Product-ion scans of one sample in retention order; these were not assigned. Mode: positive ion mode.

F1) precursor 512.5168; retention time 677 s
mz,intensity
175.9557,3
256.2625,6
283.2487,4
481.2361,3
509.5059,3
512.5174,100

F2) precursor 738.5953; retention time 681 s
mz,intensity
367.2416,4
669.6055,2
670.4390,3
670.6077,100
671.6136,40
672.6167,9
673.6226,2
735.5465,3
735.6058,4
736.5786,5

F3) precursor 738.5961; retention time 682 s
mz,intensity
367.2470,4
670.4627,4
670.6072,100
671.6083,48
672.6087,12
673.6302,2
735.5803,4
736.5869,2

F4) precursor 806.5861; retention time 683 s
mz,intensity
670.3841,2
670.6100,100
671.5060,4
671.6142,35
672.5021,2
672.6174,14

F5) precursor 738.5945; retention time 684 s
mz,intensity
367.2470,3
670.6076,100
671.5007,4
671.6120,42
672.6163,13

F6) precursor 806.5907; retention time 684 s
mz,intensity
184.0658,2
670.5159,10
670.6104,100
671.4119,2
671.6100,38
672.6115,13
804.5999,2

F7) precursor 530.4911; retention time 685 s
mz,intensity
111.1213,4
139.1371,5
272.2444,4
288.2747,7
470.3071,4
470.3855,5
470.4670,100
471.3976,5
471.4688,36
498.4627,11
499.5084,7
512.5195,5
528.5216,5
530.4964,14

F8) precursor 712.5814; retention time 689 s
mz,intensity
226.2564,9
238.2393,3
240.2140,3
254.2583,5
264.2301,6
323.3345,6
528.4360,4
644.5909,100
645.4943,9
645.5974,56
646.5130,4
646.6010,11
652.4634,5
653.3081,4
708.5967,4
709.4804,3
709.6212,6
710.5858,5
710.6746,5

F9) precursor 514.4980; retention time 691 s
mz,intensity
107.0649,4
194.1987,4
256.2395,6
256.2639,7
262.2554,8
274.2470,11
276.2122,6
276.2366,10
283.2634,8
290.2595,4
315.2974,4
485.3290,7
496.4810,15
512.4639,14
512.5207,34
514.4932,100

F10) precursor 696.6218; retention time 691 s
mz,intensity
109.1082,5
264.2589,34
265.2700,11
308.2999,10
330.1621,8
541.3682,5
693.6039,6
694.6074,11
694.6412,15
696.6261,100

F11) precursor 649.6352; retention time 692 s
mz,intensity
252.2696,12
253.2795,3
264.2685,100
265.2740,26
266.2679,4
282.2778,18
283.2834,5
646.5944,4
647.6006,3

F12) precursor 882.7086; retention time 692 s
mz,intensity
176.1490,4
226.9444,7
250.1078,6
316.2347,4
348.1947,4
369.3449,4
609.2747,5
644.6090,11
815.5459,6
882.7023,100

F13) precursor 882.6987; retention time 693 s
mz,intensity
147.0442,4
264.2702,3
496.2670,4
644.5966,7
645.5927,7
696.5483,3
841.6094,5
861.6872,5
879.7186,6
880.6906,4
882.7045,100

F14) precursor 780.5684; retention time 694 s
mz,intensity
115.0666,4
133.9866,4
233.1569,6
234.0861,4
265.2790,3
644.4727,7
644.5943,100
645.4723,10
645.5353,13
645.6024,63
646.6092,26
708.6379,4
778.5692,3
778.7715,11

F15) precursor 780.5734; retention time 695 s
mz,intensity
132.9862,7
146.9835,4
300.0632,4
338.1873,4
382.3026,4
469.3152,4
529.4672,3
551.3326,4
643.7097,4
644.4217,11
644.4851,12
644.5920,100
645.4847,5
645.5955,46
646.5247,3
646.6133,13
652.4650,4
696.6304,4
721.3510,5
778.6343,4
778.7061,4
778.7872,14

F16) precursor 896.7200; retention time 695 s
mz,intensity
670.5390,6
894.6797,5
896.7127,100

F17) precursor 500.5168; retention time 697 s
mz,intensity
122.9912,2
226.9536,3
498.4995,4
500.5161,100

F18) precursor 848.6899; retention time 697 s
mz,intensity
147.1265,6
158.9662,35
226.9341,12
226.9572,17
346.2992,5
644.5493,12
644.5934,19
645.5695,10
645.6129,15
652.4638,5
837.2542,6
845.5269,6
846.6830,7
848.7014,100

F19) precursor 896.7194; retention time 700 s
mz,intensity
100.1146,2
158.9638,5
188.0450,2
190.9753,3
541.4311,3
644.6086,2
832.6274,3
893.7371,3
894.6680,3
896.7208,100

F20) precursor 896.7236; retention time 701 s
mz,intensity
118.0788,2
243.9489,2
247.0681,2
321.3233,2
566.3340,2
832.6830,2
834.7086,2
892.7322,2
893.6550,2
894.7453,2
896.7175,100

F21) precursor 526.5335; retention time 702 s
mz,intensity
313.2618,4
524.4890,6
526.5370,100

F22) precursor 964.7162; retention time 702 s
mz,intensity
226.9451,9
715.6128,5
896.7148,100
897.5550,8
897.7202,53
898.6619,7
898.7332,20
899.7175,6
919.6567,6
962.1240,5

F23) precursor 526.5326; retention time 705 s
mz,intensity
304.2733,2
526.5282,100

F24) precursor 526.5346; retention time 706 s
mz,intensity
184.9613,1
316.2985,3
330.3107,1
524.5184,1
526.5323,100

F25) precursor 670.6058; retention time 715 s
mz,intensity
178.0820,3
213.1715,3
243.2243,3
390.3380,4
651.5933,4
667.6243,3
668.6099,3
670.6100,100

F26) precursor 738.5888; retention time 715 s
mz,intensity
122.9868,4
182.0928,5
205.1712,5
249.1646,5
268.9892,5
291.1576,4
500.4073,5
558.4819,9
670.6117,100
671.4440,5
671.6078,46
672.5226,8
672.6218,48
673.5547,11
673.6259,24
679.4805,4

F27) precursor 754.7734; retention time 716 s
mz,intensity
109.0960,4
184.0720,4
251.1111,4
616.7350,4
620.4150,8
620.4372,10
621.4182,6
670.6193,6
684.5414,5
684.6118,30
685.5057,6
685.6245,19
686.5974,5
688.6068,6
689.6472,4
690.5655,9
690.6385,17
691.6191,6
752.7652,17
754.7791,100

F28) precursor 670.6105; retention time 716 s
mz,intensity
165.1399,4
311.2906,3
420.3173,4
466.9275,4
605.5698,4
642.5606,5
650.6086,5
651.5864,4
667.6242,5
668.4150,5
668.6199,7
668.6462,9
670.6135,100

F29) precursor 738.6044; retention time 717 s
mz,intensity
162.0557,7
226.2276,4
226.9454,5
406.3819,5
558.4800,8
668.4787,4
669.6528,8
670.4352,4
670.6041,100
671.5700,31
671.6227,43
672.4232,7
672.5070,9
672.6296,52
673.5665,5
673.6212,24
674.5926,5
674.6262,6
679.4992,5
736.5955,5
736.6786,5
738.6154,4

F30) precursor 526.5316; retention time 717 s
mz,intensity
132.0864,5
145.0895,5
276.2656,5
288.2740,6
299.1404,5
510.4492,8
510.5067,11
511.5002,7
526.5323,100

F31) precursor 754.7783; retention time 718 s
mz,intensity
152.9615,3
593.5626,4
615.5677,3
620.4097,8
621.4238,4
622.4120,3
670.5970,4
684.6134,35
685.3551,3
685.6277,20
686.6253,7
688.6215,6
689.4573,4
690.4327,4
690.4965,3
690.5502,5
690.6406,34
691.6509,7
751.5102,4
752.7695,25
752.8470,4
754.7814,100

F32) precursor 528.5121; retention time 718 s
mz,intensity
158.9664,6
259.1308,4
510.5028,7
526.4142,7
526.4580,9
526.5348,73
528.5132,100

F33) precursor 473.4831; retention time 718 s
mz,intensity
134.0098,6
135.0036,12
263.2351,5
276.2548,9
291.2813,8
473.4811,100

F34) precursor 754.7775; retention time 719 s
mz,intensity
134.9676,4
158.9619,4
389.2320,4
620.3824,10
620.4216,15
684.4445,5
684.4940,5
684.6174,41
685.6129,24
686.5677,5
686.6284,7
687.6006,4
687.6429,3
688.5639,6
688.6107,12
689.6102,5
690.5245,5
690.6265,44
691.6304,8
752.6243,4
752.7554,17
754.7695,100

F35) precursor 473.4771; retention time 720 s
mz,intensity
121.0839,4
122.0676,5
134.9836,5
135.0095,6
135.0759,4
135.0991,5
151.0217,5
158.9610,5
162.9970,4
276.2557,8
277.2789,4
291.2220,4
291.2765,17
292.2877,4
471.3188,4
473.4745,100

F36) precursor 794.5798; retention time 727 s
mz,intensity
146.9784,11
158.9494,7
250.0990,5
296.2972,4
317.8837,5
318.1521,4
342.8965,4
542.4174,5
542.4555,7
658.4592,6
658.5255,7
658.6050,100
659.4108,5
659.5212,5
659.6151,62
660.5567,11
660.6188,20
666.4464,4
666.4907,8
725.5611,6
791.7628,5
792.7903,9

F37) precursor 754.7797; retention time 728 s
mz,intensity
184.0720,43
218.9211,5
226.9254,4
226.9597,8
243.9274,4
483.2743,4
483.2990,4
504.9487,4
620.3564,7
620.4306,38
621.4008,8
621.4564,14
622.4238,10
684.5141,5
684.6313,20
685.6303,9
688.5991,6
689.6378,8
690.6418,7
752.6185,5
752.7695,18
754.7785,100

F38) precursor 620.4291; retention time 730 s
mz,intensity
125.9932,4
158.9617,5
226.9661,4
264.1907,3
264.2713,29
265.2751,5
269.9319,4
282.2702,7
331.9475,6
393.9674,4
415.9724,4
451.2646,5
455.9790,4
475.9790,6
477.9542,5
478.0016,7
539.9656,8
540.0057,25
541.0014,4
558.0144,6
606.6119,4
620.4295,100

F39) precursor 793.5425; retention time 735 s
mz,intensity
146.9835,15
184.0749,5
226.9514,2
520.4998,2
542.3358,3
542.4882,92
543.4900,27
544.4984,7
666.3341,5
666.4810,100
667.4861,39
668.4843,9
725.3630,2
725.5566,76
726.5587,34
727.5590,8

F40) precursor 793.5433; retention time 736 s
mz,intensity
146.9846,19
184.0787,6
502.4968,3
520.5081,3
542.4885,96
543.3994,3
543.4926,38
544.5024,6
666.4830,100
667.4862,42
668.4857,11
725.4185,5
725.5577,81
726.5579,39
727.5646,10

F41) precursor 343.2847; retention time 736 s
mz,intensity
125.0026,10
184.0208,3
184.0746,100
185.0752,3
186.0734,3
264.2682,44
265.2719,13
266.2615,2

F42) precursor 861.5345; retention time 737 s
mz,intensity
146.9852,10
184.0771,25
185.0733,3
226.9546,2
520.4990,3
542.2552,2
542.3699,3
542.4895,74
543.3958,2
543.4944,25
544.4946,4
666.4832,100
667.3297,3
667.4874,45
668.4319,3
668.4918,10
669.5054,3
725.5569,93
726.4524,4
726.5620,37
727.5764,9
728.5851,3

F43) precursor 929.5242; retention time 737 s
mz,intensity
146.9787,7
184.0733,6
185.0721,2
206.0545,3
218.9313,2
226.9518,4
514.8949,3
542.4894,35
543.4966,11
544.5097,2
666.2803,2
666.4860,51
667.4865,24
668.4839,7
725.5563,100
726.5612,37
727.4866,3
727.5630,11
728.5671,4
793.5646,2

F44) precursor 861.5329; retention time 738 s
mz,intensity
184.0745,25
542.4828,9
543.4935,6
666.4827,29
667.4855,11
668.4875,4
725.3978,6
725.5545,100
726.4551,5
726.5613,40
727.5657,9

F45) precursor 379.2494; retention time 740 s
mz,intensity
104.1095,5
133.9818,5
146.0014,5
184.0758,100
185.0809,9
186.0721,4
193.1318,4
194.0291,4
195.0617,4
214.9450,5
226.0517,5
238.0273,5
250.0658,4
255.9977,22
264.2612,14
273.0033,7
273.9613,7
274.0249,11
274.9821,5
304.9071,4
310.1803,4
354.6690,4

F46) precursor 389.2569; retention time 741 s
mz,intensity
104.1103,15
162.9449,14
180.9590,11
184.0771,50
185.0833,6
190.9637,8
198.9709,20
208.2098,6
216.9790,100
234.9964,7
239.9966,9
240.0303,11
252.7151,6
258.0418,40
264.2683,71
265.2315,6
265.2741,15
276.0476,16
362.2723,12
362.7487,6
366.2408,6
371.2639,13

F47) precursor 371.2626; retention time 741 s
mz,intensity
104.1115,12
121.1058,6
162.9363,6
162.9495,8
180.9589,8
184.0754,29
190.9656,21
198.9365,6
198.9725,23
216.9066,6
216.9805,100
234.9834,10
240.0019,6
240.0359,8
258.0420,36
259.0428,7
264.2217,7
264.2701,91
265.2742,21
276.0521,9
330.2188,7
362.2675,18

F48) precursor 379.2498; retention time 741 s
mz,intensity
133.9702,7
148.9660,6
170.9993,5
174.0322,6
184.0329,8
184.0756,100
187.0335,5
188.9309,5
216.9837,7
218.0344,5
228.0463,7
233.0868,5
239.0112,5
253.9964,5
256.0021,32
264.2317,6
264.2721,19
273.9913,9
274.0164,9
275.0145,11
275.9700,5
281.9238,5

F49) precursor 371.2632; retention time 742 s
mz,intensity
104.1105,10
107.0921,5
135.1192,5
162.9516,5
172.9553,5
179.1853,4
180.9599,13
184.0741,27
190.9657,6
198.9704,23
216.9800,100
217.9850,8
239.9992,6
240.0351,12
258.0409,33
264.2108,5
264.2659,62
265.2724,17
276.0484,11
330.2272,7
362.2485,9
371.2659,13

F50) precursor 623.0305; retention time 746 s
mz,intensity
247.9295,4
269.9382,8
287.9521,6
289.9449,10
290.9287,5
291.9455,6
331.9543,12
351.9537,8
371.9678,5
393.9715,24
395.9614,5
413.9796,17
415.9703,14
455.9872,25
457.9808,9
475.9897,25
477.9864,37
478.9857,5
540.0050,100
541.0040,16
558.0133,35
623.0316,91

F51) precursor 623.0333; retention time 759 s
mz,intensity
269.9366,5
274.9353,5
287.9506,4
289.9435,9
290.9260,5
331.9516,11
349.9684,4
351.9584,9
353.9510,4
393.9694,23
413.9790,16
415.9722,12
455.9892,24
457.9825,7
475.9958,27
477.9870,39
478.9808,5
540.0065,100
541.0102,14
558.0176,32
559.0208,4
623.0327,90

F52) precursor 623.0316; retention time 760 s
mz,intensity
125.9947,4
269.9403,5
287.9437,5
289.9427,8
311.9480,5
331.9575,11
351.9579,8
353.9568,6
393.9714,26
395.9640,5
413.9762,18
415.9709,16
455.9864,22
457.9920,6
475.9946,25
477.9886,40
478.9897,5
540.0063,100
541.0095,12
558.0183,26
559.0229,4
623.0339,89

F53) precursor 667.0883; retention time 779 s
mz,intensity
226.9819,2
475.9927,2
478.0035,3
540.0107,8
540.9842,2
552.0038,3
558.0220,5
621.9513,17
622.0277,100
623.0292,12
624.0345,3

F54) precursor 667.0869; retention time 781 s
mz,intensity
225.9714,3
239.1001,2
330.9918,2
339.2391,3
351.9726,3
359.2472,3
393.9677,3
402.9593,2
433.0626,2
477.9912,5
520.0058,2
536.9999,2
540.0085,10
558.0097,2
621.8682,5
622.0277,100
623.0388,18
624.0219,6

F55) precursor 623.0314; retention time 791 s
mz,intensity
287.9494,6
289.9451,8
290.9292,5
331.9522,13
351.9591,11
353.9570,4
373.9633,6
393.9678,25
395.9654,5
411.9836,5
413.9761,15
415.9751,14
455.9851,21
457.9744,7
475.9947,24
477.9885,36
478.9817,6
539.8948,4
540.0048,100
541.0098,11
558.0181,36
623.0302,82

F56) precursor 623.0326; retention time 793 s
mz,intensity
125.9932,5
289.9433,7
291.9397,6
329.9569,5
331.9535,14
351.9611,8
353.9553,5
373.9592,6
393.9688,26
395.9687,6
413.9749,15
415.9738,12
455.9872,19
457.9792,5
475.9964,27
477.9886,44
478.9727,5
539.8859,4
540.0070,100
541.0090,13
558.0153,37
623.0341,84

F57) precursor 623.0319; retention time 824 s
mz,intensity
287.9485,5
289.9415,8
290.9280,6
291.9365,5
329.9584,5
331.9552,13
351.9595,10
353.9555,7
373.9655,7
393.9713,25
395.9666,6
413.9766,17
415.9720,17
455.9875,21
457.9773,5
475.9919,26
477.9874,41
478.9871,5
540.0059,100
541.0051,11
558.0146,33
623.0320,90

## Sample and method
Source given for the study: animalia
Mass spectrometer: maXis
Preparation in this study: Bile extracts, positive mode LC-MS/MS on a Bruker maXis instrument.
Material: bile
Method: positive mode LC-MS/MS, maXis
Data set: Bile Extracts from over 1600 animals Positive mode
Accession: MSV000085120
